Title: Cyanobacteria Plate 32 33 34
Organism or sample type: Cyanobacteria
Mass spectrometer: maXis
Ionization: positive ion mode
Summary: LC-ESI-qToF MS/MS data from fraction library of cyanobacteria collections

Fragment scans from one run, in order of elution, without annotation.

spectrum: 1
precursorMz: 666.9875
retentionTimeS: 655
666.9849 100
665.4671 9
665.0089 20
664.5035 8
659.4725 10
658.9698 9
658.4719 9
656.4987 8
429.2803 9
427.3125 8
371.2400 8
369.2651 11
359.2524 7
330.7360 10
330.2329 16
301.7205 8
301.2172 28
272.6985 12
272.1980 10
243.1785 10
233.1742 11
231.1930 16
214.1551 17
185.1341 16
175.1337 11
173.1534 54
117.0910 11
115.1121 22
//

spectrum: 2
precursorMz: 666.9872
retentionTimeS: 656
666.9880 100
665.4469 8
665.0042 13
664.5056 19
663.5537 9
659.9692 8
658.9733 18
658.4757 21
543.3748 8
503.3483 10
369.2653 13
330.2437 14
302.2189 13
301.2184 12
272.7003 12
272.1954 7
243.1779 19
233.1704 10
232.1986 7
231.1934 25
215.1557 7
214.1529 18
185.1359 7
174.1555 18
173.1533 57
117.0918 12
115.1107 40
115.0771 11
//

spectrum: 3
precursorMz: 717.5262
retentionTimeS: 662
717.5269 100
715.5690 11
715.5029 10
715.4609 15
651.4346 7
493.3081 5
492.3030 12
491.2962 41
489.3068 7
461.2896 6
447.2942 6
413.2199 7
283.2625 4
270.2505 8
233.1739 4
226.9503 4
174.1268 4
//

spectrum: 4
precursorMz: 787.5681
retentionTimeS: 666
787.5688 100
785.6161 6
785.5309 3
784.5982 2
783.6139 3
781.5322 2
768.5127 3
724.4850 2
723.4768 2
710.4918 2
665.4420 3
650.5039 2
598.4077 2
593.3750 2
537.3378 3
536.3264 14
535.3243 34
518.3461 2
483.2928 2
305.2096 2
296.2678 3
277.2411 2
253.2140 2
246.1570 3
241.1366 3
219.1594 2
121.1048 2
113.0601 4
//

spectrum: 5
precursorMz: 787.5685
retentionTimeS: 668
787.5674 100
785.6546 6
785.5644 6
785.5061 13
784.5932 6
723.4841 5
665.4402 7
651.4268 5
650.0361 5
635.4137 8
621.4103 6
607.3947 7
593.3943 5
540.3408 7
536.3289 31
535.3234 66
503.3274 5
496.3256 9
491.3173 6
447.2906 5
331.2274 9
215.1490 5
175.1347 5
173.1245 5
165.0983 5
161.1171 8
131.0779 5
117.0894 6
//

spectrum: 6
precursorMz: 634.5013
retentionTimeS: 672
634.5015 100
632.5358 4
632.4468 4
632.3523 4
464.3343 9
424.3036 5
395.2960 6
394.3010 8
379.3037 5
378.2964 11
349.2857 4
348.2852 6
337.2524 6
336.2513 28
320.2569 5
294.2445 8
219.0995 6
193.0802 10
142.0848 7
//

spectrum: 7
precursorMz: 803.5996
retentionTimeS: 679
803.6021 100
801.5435 9
800.6518 6
800.5416 14
799.6567 5
799.5379 6
768.5486 7
767.5089 6
723.4812 9
707.4714 7
665.4420 9
656.4433 7
607.3936 5
569.3741 8
563.3719 8
496.3386 7
439.2878 7
415.2653 7
363.2880 7
312.2998 12
311.2970 11
295.7025 7
175.1313 6
144.1114 16
140.1214 7
139.0986 15
138.1028 16
117.0949 7
//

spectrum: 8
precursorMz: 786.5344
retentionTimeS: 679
783.5956 3
783.5406 3
739.5131 3
723.4862 3
679.4514 3
663.4684 3
651.4407 4
635.4166 5
634.4264 4
607.4052 6
517.3477 3
511.3206 5
505.3228 4
497.3171 3
471.3317 4
467.3089 4
424.2686 4
256.2335 6
255.2310 3
244.1705 6
233.1768 4
208.1330 10
161.1169 3
127.0844 5
125.0867 13
124.0869 100
123.0913 10
122.0967 3
//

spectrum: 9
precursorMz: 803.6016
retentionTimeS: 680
803.6016 100
800.6393 6
800.5292 6
799.6389 6
781.5258 5
737.5077 7
714.4685 5
713.4830 5
665.4410 4
628.3992 5
621.4091 5
620.4072 6
533.8329 5
518.3387 5
490.3124 5
453.2899 5
312.2990 8
251.1573 5
233.1779 4
179.1152 6
165.0983 5
157.1248 7
144.1147 12
141.1037 6
139.1052 5
138.1031 6
137.1093 4
103.0736 4
//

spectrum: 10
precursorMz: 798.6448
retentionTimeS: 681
798.6456 60
781.5344 8
723.4877 16
685.4417 10
665.4401 18
659.4624 9
655.9397 10
652.4388 10
649.4146 7
613.4041 8
607.4094 9
605.3798 10
566.8995 7
505.3370 9
497.8257 9
313.3025 8
313.1912 8
312.2971 49
311.2948 100
277.2167 12
241.1463 9
233.1880 17
175.1334 15
167.1068 9
161.1171 9
138.1039 13
121.0628 8
117.0918 12
//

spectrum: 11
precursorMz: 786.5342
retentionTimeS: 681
783.5953 7
767.5309 4
665.4523 5
597.3754 5
549.3556 4
535.3260 8
530.3297 5
505.3363 3
495.2703 4
343.2318 3
331.2372 4
307.2586 5
255.2333 4
244.1626 5
233.1757 4
131.0729 5
125.1053 4
125.0870 8
124.0863 100
123.0908 11
//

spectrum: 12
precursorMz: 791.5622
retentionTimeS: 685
791.5624 100
789.5920 6
789.5350 3
788.6829 4
788.6054 10
787.6077 12
753.4858 3
725.4968 3
723.4738 3
651.4228 3
648.4308 3
635.4034 3
626.4034 4
598.9090 4
533.3358 4
491.3217 4
489.3176 5
447.2916 3
433.2839 3
353.2492 5
313.2760 3
307.2614 3
299.1801 4
256.2332 7
255.2316 7
205.1468 3
175.1317 6
173.1128 5
//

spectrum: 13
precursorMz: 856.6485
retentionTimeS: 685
856.6519 57
853.6362 6
853.5676 5
840.5782 6
796.5605 7
781.5363 5
737.4943 6
724.4835 6
723.4832 5
680.4618 6
679.4509 8
621.4189 5
607.4014 6
549.3683 5
489.8283 5
405.2500 5
307.2588 6
282.2513 20
281.2477 100
277.2149 6
266.1838 8
244.1639 8
233.1873 8
231.1620 5
175.1321 6
155.1084 6
117.0895 6
97.0092 5
//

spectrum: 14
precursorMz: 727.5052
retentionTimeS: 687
727.5093 17
725.5331 8
725.1053 5
725.0360 11
724.5104 7
688.4376 6
687.4394 8
686.4367 31
685.4331 100
561.3597 5
504.3332 5
389.2644 7
317.2079 8
263.1943 6
173.1564 10
115.0748 10
99.0804 8
//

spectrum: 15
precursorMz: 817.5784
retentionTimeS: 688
817.5788 100
815.6237 9
815.5698 6
814.6335 5
813.6179 5
795.5471 5
767.5078 5
763.5639 6
750.5177 8
607.4058 6
577.3943 5
536.3278 5
535.3204 8
482.3160 8
460.8125 5
447.2963 6
390.2510 7
373.2340 5
283.2523 8
282.2478 5
281.2471 10
278.2356 4
255.2014 4
255.1633 4
233.1880 5
178.1188 6
175.1350 5
147.0993 6
//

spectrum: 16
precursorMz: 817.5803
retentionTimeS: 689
817.5803 100
815.6249 5
815.5634 2
814.6319 5
813.6291 6
809.5146 3
737.4949 3
723.4833 3
665.4415 3
599.8995 4
598.8965 2
584.3839 3
576.3873 2
539.3585 3
468.3441 3
408.2789 2
325.2643 3
291.2179 4
283.2498 2
282.2494 10
281.2482 9
277.2008 3
275.8620 3
233.1798 2
201.1270 2
186.1642 3
173.1150 3
157.1228 2
//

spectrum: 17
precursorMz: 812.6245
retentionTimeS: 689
812.6267 50
795.5567 3
781.5325 4
737.5032 4
685.4415 4
679.4606 3
671.9396 3
641.4456 4
607.3923 3
563.3762 5
535.3282 3
506.3479 4
505.3327 4
447.2982 3
418.3924 3
417.3876 9
416.3873 29
389.2558 4
283.2548 5
282.2506 31
281.2469 100
281.1807 5
277.2189 4
234.1921 4
233.1890 10
209.1094 4
161.1156 4
153.1246 4
//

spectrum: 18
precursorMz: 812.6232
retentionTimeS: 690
812.6248 50
723.4821 7
680.4728 8
679.4461 6
671.9423 8
651.4288 6
621.4130 7
606.4019 8
563.3763 7
560.0978 7
558.8941 9
549.3543 5
540.8596 8
537.2551 9
453.2909 8
447.2979 7
417.3961 7
416.3843 13
404.2780 5
394.2393 7
282.2518 21
281.2481 100
277.2172 14
266.1836 6
233.1916 11
201.1323 9
195.1429 5
173.1163 7
//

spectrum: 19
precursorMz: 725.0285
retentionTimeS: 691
725.0310 32
723.5154 29
722.5421 15
722.5035 25
721.6181 10
721.5004 11
686.4390 43
685.4340 100
663.4539 10
621.4088 12
563.3718 12
547.3762 11
518.8484 13
506.3361 10
505.3394 12
491.3188 15
433.2705 10
413.2736 10
301.2143 10
234.1739 15
231.1963 9
215.1416 9
175.1325 9
173.1536 20
117.0924 12
115.1128 11
113.0603 13
101.0783 9
//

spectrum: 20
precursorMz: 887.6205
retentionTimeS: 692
887.6224 100
884.6673 8
883.6687 18
782.5345 8
781.5239 5
767.5021 5
723.4894 7
685.4673 5
679.4557 5
649.4323 6
641.4241 5
634.4101 5
621.4171 4
592.2624 6
563.3754 5
526.3314 5
460.2990 4
359.2492 5
309.2654 4
308.2663 7
307.2640 28
277.2126 4
269.2504 7
237.1562 5
175.1311 9
173.1199 5
161.1173 5
117.0910 7
//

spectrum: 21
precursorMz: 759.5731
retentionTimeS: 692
759.5766 100
757.6197 4
757.5635 4
755.6249 3
728.5092 3
727.5060 4
709.4658 4
665.4446 4
634.4151 5
563.3795 4
549.3619 4
518.3445 5
491.3144 4
489.8250 3
489.3047 5
447.2933 4
373.2250 4
314.2262 4
312.2877 4
311.2959 7
239.2363 5
233.1726 5
175.1320 3
97.0746 3
//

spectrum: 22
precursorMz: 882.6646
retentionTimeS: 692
882.6672 80
750.5143 7
738.4866 7
679.4540 7
614.4145 6
598.8918 7
569.3772 8
563.3610 6
540.3652 8
491.3320 8
389.2513 9
360.2390 6
309.2652 6
308.2644 29
307.2632 100
289.2500 10
288.1855 6
277.2162 20
244.1655 8
241.1448 8
234.1862 10
233.1901 15
179.1146 9
177.1624 11
161.1190 8
157.1022 9
147.0809 7
115.0714 8
//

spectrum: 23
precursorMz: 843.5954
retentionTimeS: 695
843.5938 100
841.6597 4
840.6463 12
839.6431 6
838.5613 3
795.5516 4
775.5379 5
723.4835 4
678.9631 4
664.4397 4
651.4355 3
607.4030 3
526.8742 3
518.3392 6
497.8324 4
448.3042 3
389.2495 4
362.2621 4
309.2741 3
308.2704 7
307.2610 9
219.1765 5
208.1331 6
195.1722 3
191.1785 3
179.1136 5
157.1004 3
117.0919 3
//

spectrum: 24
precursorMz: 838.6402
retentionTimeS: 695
838.6404 83
835.5916 6
738.4987 7
737.5070 6
723.4825 6
679.4556 10
677.4471 6
665.4439 7
622.4224 6
621.4149 6
569.3707 8
563.3792 14
547.3589 6
518.3427 7
505.3354 9
503.2461 6
448.3086 6
313.1945 6
308.2679 22
307.2615 100
277.2143 16
233.1910 13
175.1332 6
165.0906 7
157.1280 6
155.1081 6
121.0626 7
117.0913 8
//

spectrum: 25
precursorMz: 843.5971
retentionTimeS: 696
843.5974 100
841.6731 5
841.6300 3
840.6487 7
840.5782 3
839.6414 9
782.5322 3
737.5057 3
723.4916 2
709.4661 4
679.4613 3
678.4479 3
662.9391 3
582.8942 2
417.2580 2
325.2169 2
313.1966 3
309.2707 3
308.2679 5
307.2651 10
269.2491 12
231.1582 4
214.1327 3
179.1448 3
175.1354 3
156.1183 3
122.0706 3
115.0780 3
//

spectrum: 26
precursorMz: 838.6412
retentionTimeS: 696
838.6407 45
737.5096 5
723.4802 4
691.4756 6
663.4410 4
607.4092 6
593.3958 6
549.3596 5
496.3266 4
460.2964 4
345.2227 4
331.2142 4
308.2678 19
307.2642 100
291.1975 4
278.2232 6
277.2162 12
273.1866 4
233.1929 9
208.1377 5
186.1249 4
165.0931 4
161.1172 5
149.1343 4
147.0828 4
123.1180 4
117.0902 9
111.0824 4
//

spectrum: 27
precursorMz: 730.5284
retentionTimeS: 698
730.5339 43
729.0065 26
728.5112 47
728.1265 8
728.0070 100
727.6960 8
727.5063 81
723.5083 11
710.4686 8
709.4677 8
688.4345 8
686.4394 23
685.4364 7
679.4561 6
665.4447 10
664.4436 9
651.4304 6
613.4098 6
607.4036 7
563.3790 7
505.3407 10
475.3130 6
447.2937 7
439.2779 6
331.2590 6
319.2036 6
237.1530 6
//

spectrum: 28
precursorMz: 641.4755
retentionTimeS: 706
641.4748 100
638.5223 2
576.4914 3
529.3482 2
281.2537 2
//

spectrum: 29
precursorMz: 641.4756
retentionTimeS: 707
641.4761 100
576.5333 2
530.3573 2
529.3513 3
348.2662 2
290.2291 2
282.2507 3
//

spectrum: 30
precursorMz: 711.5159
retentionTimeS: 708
711.5164 100
709.5862 5
665.4542 9
588.4948 13
576.4877 5
461.3311 6
451.3054 7
431.7878 5
311.3088 9
269.2435 9
255.1594 8
244.1615 6
233.1721 8
227.1297 5
//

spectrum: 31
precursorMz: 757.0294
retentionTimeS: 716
757.0298 100
755.4589 7
754.5476 46
754.0520 17
741.7184 10
680.4719 7
665.4352 10
598.8990 9
593.3810 7
589.4913 13
588.4947 26
540.8662 7
446.2720 7
369.2599 7
233.1774 8
231.1984 7
219.1544 6
214.1535 7
208.1332 11
173.1502 12
115.1124 10
//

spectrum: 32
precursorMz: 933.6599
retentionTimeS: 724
933.6583 100
931.5622 6
930.7158 11
929.7064 16
897.6111 7
883.5887 6
839.5917 6
825.5649 6
781.5436 8
753.4896 7
723.4910 6
685.4586 9
679.4512 8
665.4399 8
656.9312 6
636.2822 12
622.4340 6
605.2785 6
563.3769 5
550.2554 6
549.2476 12
540.8483 7
518.2273 6
310.2821 11
309.2791 14
243.1566 6
173.1150 7
161.1177 7
//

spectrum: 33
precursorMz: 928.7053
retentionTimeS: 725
928.7070 47
926.5495 6
925.8759 6
925.6896 16
924.6794 5
826.5440 6
782.5251 6
707.4692 8
679.4576 8
678.9733 6
678.4649 6
607.4078 6
577.2820 5
573.3887 7
532.2457 8
518.2345 9
490.3139 6
433.2697 6
389.2531 6
310.2799 26
309.2771 100
277.2163 15
233.1870 10
219.1585 5
186.1197 6
173.1169 9
147.0797 6
103.0783 6
//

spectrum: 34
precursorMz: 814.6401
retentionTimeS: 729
814.6364 24
535.3240 4
285.2664 4
284.2662 23
283.2646 100
277.2162 6
233.1903 5
147.0835 3
//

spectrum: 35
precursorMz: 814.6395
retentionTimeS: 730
814.6390 49
751.5328 3
699.4490 4
613.3926 3
591.3907 3
489.8321 3
284.2657 26
283.2631 100
277.2154 8
233.1899 8
206.1474 4
191.1047 4
149.0963 3
147.0839 4
//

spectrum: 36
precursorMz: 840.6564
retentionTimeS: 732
840.6553 41
311.2867 3
310.2818 25
309.2798 100
277.2165 7
233.1907 8
121.0647 4
//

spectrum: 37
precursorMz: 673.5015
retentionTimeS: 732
673.5015 100
671.4957 6
670.4681 9
619.3883 5
445.2884 9
//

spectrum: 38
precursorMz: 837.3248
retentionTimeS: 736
795.5427 5
723.4965 6
713.4948 7
673.5075 18
669.4635 9
666.4499 18
641.4382 5
621.4140 12
607.4087 11
603.5078 7
564.3815 8
549.3605 8
547.8631 6
494.3535 9
445.2732 7
433.2780 6
431.2847 6
402.2615 7
389.2521 7
353.3080 13
314.2036 9
310.2854 14
309.2793 100
303.2361 7
277.2164 11
233.1987 6
233.1746 8
175.1357 7
//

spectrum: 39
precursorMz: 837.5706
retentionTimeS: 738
835.5539 5
801.0460 4
795.5385 4
779.5283 7
737.5046 4
709.4834 4
679.4691 4
638.4247 5
621.4088 7
607.3989 4
563.3839 10
554.3662 5
525.3427 5
511.3544 3
505.3303 5
491.3165 4
375.2336 5
310.2812 6
309.2788 100
277.2150 10
266.1746 4
259.1738 4
233.1895 8
186.1271 3
165.1662 4
165.0960 4
155.1060 3
117.0921 6
//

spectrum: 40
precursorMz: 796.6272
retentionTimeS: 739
796.6284 62
793.5180 3
737.4980 5
723.4752 3
709.4776 3
679.4491 3
671.4468 3
621.4184 3
619.4116 4
607.3980 3
577.8633 5
563.3770 5
555.3558 3
547.3530 4
505.3384 3
491.3198 4
389.2433 4
310.2826 24
309.2780 100
304.8819 4
278.2163 4
277.2144 5
233.1895 5
121.0651 4
117.0896 4
//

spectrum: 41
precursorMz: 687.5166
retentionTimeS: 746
687.5172 100
685.4326 7
621.4087 3
//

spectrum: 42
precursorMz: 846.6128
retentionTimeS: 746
846.6200 100
843.5813 10
795.5363 13
709.4846 14
621.4089 18
609.4384 10
598.8870 17
562.3784 13
547.3682 11
491.3190 10
448.2981 11
322.2046 13
233.1730 12
231.1608 16
186.1222 11
158.9623 15
117.0896 19
115.0766 19
//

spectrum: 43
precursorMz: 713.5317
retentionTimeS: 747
713.5350 100
711.4399 5
680.4074 7
679.4567 6
605.3868 6
569.3679 4
549.3704 7
533.3656 4
389.2514 4
380.7437 4
117.0948 7
//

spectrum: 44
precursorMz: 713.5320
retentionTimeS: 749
713.5305 100
711.5652 2
711.4341 1
710.5847 2
665.4409 2
651.4036 1
628.4196 2
395.7757 2
311.2791 2
309.2732 1
117.0894 2
//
